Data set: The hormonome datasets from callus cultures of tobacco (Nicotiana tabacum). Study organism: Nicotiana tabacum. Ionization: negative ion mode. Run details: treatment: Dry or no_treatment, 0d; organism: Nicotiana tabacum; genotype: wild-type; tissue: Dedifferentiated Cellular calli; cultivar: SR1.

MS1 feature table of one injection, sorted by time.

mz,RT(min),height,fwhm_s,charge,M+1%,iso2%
209.059,15.63,2.3e3,6,-,-,-
214.145,15.64,1.1e3,4,-,-,-
209.155,15.65,1.6e3,10,-,-,-
214.072,15.66,6.5e2,3,-,-,-
209.071,15.66,1.0e3,7,-,-,-
209.013,15.67,1.5e3,14,-,-,-
214.154,15.70,1.5e3,6,-,-,-
209.082,15.73,1.8e4,8,-,-,-
214.150,15.76,1.4e3,8,-,-,-
214.063,15.82,1.5e3,4,-,-,-
214.063,15.89,1.2e3,7,-,-,-
214.036,15.89,9.8e2,4,-,-,-
209.094,15.90,9.9e3,84,-,-,-
214.072,15.93,8.2e2,5,-,-,-
209.101,15.93,5.9e5,6,-,-,-
214.145,16.00,1.5e3,25,-,-,-
214.109,16.00,1.3e3,6,-,-,-
214.181,16.04,1.0e3,2,-,-,-
209.013,16.04,1.7e3,14,-,-,-
214.153,16.05,1.3e3,3,-,-,-
209.057,16.10,1.7e3,8,-,-,-
209.155,16.10,1.3e3,5,-,-,-
214.109,16.12,1.0e3,4,-,-,-
209.072,16.12,3.9e4,7,-,-,-
214.051,16.14,7.5e2,3,-,-,-
209.101,16.15,5.0e5,6,-,-,-
209.082,16.15,3.6e5,6,-,-,-
214.018,16.16,4.1e3,5,-,-,-
214.036,16.16,9.1e2,3,-,-,-
208.984,16.21,1.5e3,12,-,-,-
214.063,16.24,1.5e3,20,-,-,-
208.985,16.26,1.4e3,10,-,-,-
214.036,16.26,9.7e2,2,-,-,-
214.018,16.33,2.0e3,4,-,-,-
209.013,16.37,1.2e3,5,-,-,-
214.109,16.39,9.3e2,6,-,-,-
214.153,16.42,1.8e3,2,-,-,-
214.088,16.44,7.5e3,7,-,-,-
209.155,16.47,4.3e3,8,-,-,-
214.145,16.48,5.2e3,8,-,-,-
214.003,16.48,2.3e3,6,-,-,-
209.005,16.50,5.9e3,149,-,-,-
209.013,16.52,1.5e3,9,-,-,-
214.117,16.58,5.5e3,9,-,-,-
209.071,16.60,1.1e3,7,-,-,-
209.155,16.60,8.0e2,4,-,-,-
209.013,16.63,1.7e3,2,-,-,-
214.109,16.63,7.5e2,3,-,-,-
209.009,16.65,3.5e3,86,-,-,-
208.940,16.65,2.8e3,42,-,-,-
209.030,16.65,7.7e2,4,-,-,-
209.013,16.70,1.4e3,7,-,-,-
214.003,16.70,1.6e3,5,-,-,-
209.057,16.73,2.2e3,11,-,-,-
214.153,16.73,4.6e3,11,-,-,-
209.046,16.77,8.5e3,149,-,-,-
214.080,16.79,1.3e3,3,-,-,-
214.036,16.80,8.6e2,3,-,-,-
214.003,16.82,2.1e3,12,-,-,-
209.021,16.84,1.2e3,3,-,-,-
209.155,16.84,2.0e3,6,-,-,-
209.101,16.84,1.4e3,11,-,-,-
214.063,16.85,1.5e3,4,-,-,-
214.109,16.90,9.8e2,7,-,-,-
209.021,16.93,1.1e3,3,-,-,-
214.145,16.97,2.2e3,6,-,-,-
209.013,16.97,1.5e3,11,-,-,-
214.063,16.98,1.3e3,6,-,-,-
331.203,17.02,5.8e3,11,-,-,-
331.192,17.02,2.6e3,4,-,-,-
333.183,17.02,1.6e3,2,-,-,-
333.120,17.02,1.4e3,2,-,-,-
333.156,17.04,3.3e3,6,-,-,-
333.111,17.06,2.6e3,12,-,-,-
333.219,17.06,2.0e3,3,-,-,-
331.131,17.11,8.0e3,17,-,-,-
331.168,17.11,2.3e3,4,-,-,-
331.187,17.11,2.1e3,2,-,-,-
331.104,17.12,1.5e3,3,-,-,-
331.177,17.16,7.7e4,13,-,-,-
333.182,17.17,3.1e3,6,-,-,-
333.208,17.17,2.3e3,9,-,-,-
333.150,17.19,9.4e3,5,-,-,-
333.100,17.19,1.5e3,5,-,-,-
331.140,17.19,1.4e4,11,-,-,-
333.171,17.24,1.2e4,8,-,-,-
333.023,17.24,2.4e3,6,-,-,-
331.249,17.28,1.7e4,5,-,-,-
333.074,17.30,1.3e3,5,-,-,-
331.108,17.31,2.2e3,6,-,-,-
333.120,17.31,2.0e3,8,-,-,-
333.208,17.31,1.7e3,4,-,-,-
333.229,17.33,2.1e3,5,-,-,-
331.148,17.35,3.9e3,3,-,-,-
331.167,17.36,4.4e3,11,-,-,-
331.192,17.38,1.7e3,4,-,-,-
333.192,17.39,8.7e4,6,-,-,-
333.099,17.47,2.1e3,3,-,-,-
333.208,17.48,3.0e3,9,-,-,-
333.031,17.49,1.0e4,6,-,-,-
331.240,17.51,2.1e6,7,-,-,-
333.245,17.52,1.8e4,6,-,-,-
333.120,17.55,1.2e3,4,-,-,-
333.229,17.57,1.8e3,3,-,-,-
331.192,17.60,4.1e3,7,-,-,-
333.022,17.60,1.9e3,2,-,-,-
333.208,17.64,2.0e3,3,-,-,-
333.074,17.65,1.5e3,2,-,-,-
333.156,17.66,4.8e3,39,-,-,-
331.104,17.66,1.6e3,3,-,-,-
333.100,17.66,2.5e3,6,-,-,-
333.023,17.69,2.2e3,8,-,-,-
331.240,17.70,8.0e5,6,-,-,-
333.110,17.71,9.8e3,6,-,-,-
333.245,17.71,6.0e3,6,-,-,-
333.074,17.76,1.5e3,4,-,-,-
333.208,17.77,1.9e3,8,-,-,-
333.100,17.77,1.5e3,4,-,-,-
330.984,17.79,1.2e3,3,-,-,-
330.983,17.84,1.2e3,2,-,-,-
333.245,17.85,2.1e3,3,-,-,-
331.240,17.85,2.7e5,5,-,-,-
333.182,17.85,3.9e3,8,-,-,-
333.031,17.86,2.3e3,5,-,-,-
331.192,17.88,3.1e3,4,-,-,-
333.022,17.91,2.0e3,6,-,-,-
331.177,17.91,9.9e4,14,-,-,-
331.203,17.93,6.1e4,5,-,-,-
331.069,18.00,2.2e3,4,-,-,-
331.249,18.02,1.4e4,7,-,-,-
333.168,18.03,2.0e6,6,-,-,-
333.207,18.06,3.4e3,3,-,-,-
331.096,18.07,2.2e3,14,-,-,-
331.192,18.08,1.9e3,9,-,-,-
330.983,18.09,1.3e3,2,-,-,-
333.229,18.10,2.4e3,4,-,-,-
331.167,18.12,5.7e3,13,-,-,-
333.111,18.13,2.2e3,8,-,-,-
333.100,18.13,2.0e3,3,-,-,-
333.022,18.14,2.3e3,5,-,-,-
331.015,18.16,2.1e3,6,-,-,-
333.012,18.16,1.4e3,2,-,-,-
331.249,18.19,1.3e4,7,-,-,-
333.207,18.22,1.6e3,2,-,-,-
333.192,18.25,2.1e4,8,-,-,-
333.075,18.25,3.3e3,9,-,-,-
331.177,18.27,8.6e4,11,-,-,-
333.049,18.29,1.6e3,3,-,-,-
333.182,18.31,2.8e3,13,-,-,-
333.156,18.31,4.0e3,17,-,-,-
333.208,18.31,2.9e3,5,-,-,-
331.154,18.32,2.1e4,10,-,-,-
331.120,18.32,4.8e3,12,-,-,-
330.983,18.37,1.6e3,5,-,-,-
333.111,18.38,1.8e3,4,-,-,-
331.203,18.39,9.7e3,8,-,-,-
333.229,18.40,4.9e3,10,-,-,-
333.120,18.42,1.5e3,3,-,-,-
333.099,18.43,1.3e3,2,-,-,-
333.192,18.46,3.4e4,6,-,-,-
331.167,18.47,2.0e3,6,-,-,-
331.131,18.48,2.5e3,9,-,-,-
331.192,18.48,1.9e3,5,-,-,-
331.000,18.49,1.3e4,89,-,-,-
322.203,18.53,9.6e3,4,-,-,-
328.089,18.54,1.7e3,2,-,-,-
322.151,18.57,2.9e3,6,-,-,-
328.222,18.58,5.1e5,6,-,-,-
322.130,18.62,1.7e3,2,-,-,-
328.120,18.65,4.0e3,8,-,-,-
322.026,18.68,1.8e3,2,-,-,-
328.177,18.69,3.9e3,8,-,-,-
328.149,18.70,3.7e3,14,-,-,-
328.089,18.78,1.6e3,4,-,-,-
322.094,18.82,1.2e3,2,-,-,-
322.203,18.84,2.6e3,7,-,-,-
328.139,18.84,5.4e3,6,-,-,-
328.196,18.84,1.8e3,4,-,-,-
322.175,18.87,6.8e3,9,-,-,-
328.223,18.88,6.0e5,7,-,-,-
322.130,18.88,1.3e3,4,-,-,-
322.187,18.95,6.5e3,7,-,-,-
328.119,18.97,3.6e3,10,-,-,-
322.139,19.00,3.2e3,6,-,-,-
322.203,19.04,3.4e3,12,-,-,-
328.149,19.07,4.2e3,19,-,-,-
328.175,19.08,5.7e3,5,-,-,-
328.053,19.16,1.1e3,3,-,-,-
328.120,19.19,2.3e3,6,-,-,-
322.094,19.20,2.3e3,6,-,-,-
328.130,19.20,2.6e3,5,-,-,-
322.166,19.23,6.7e3,8,-,-,-
322.138,19.23,3.6e3,7,-,-,-
322.094,19.30,1.3e3,3,-,-,-
328.222,19.31,3.4e5,6,-,-,-
322.211,19.38,1.5e3,6,-,-,-
328.119,19.44,2.4e3,6,-,-,-
328.053,19.44,1.3e3,4,-,-,-
322.130,19.44,1.7e3,10,-,-,-
322.094,19.51,1.3e3,4,-,-,-
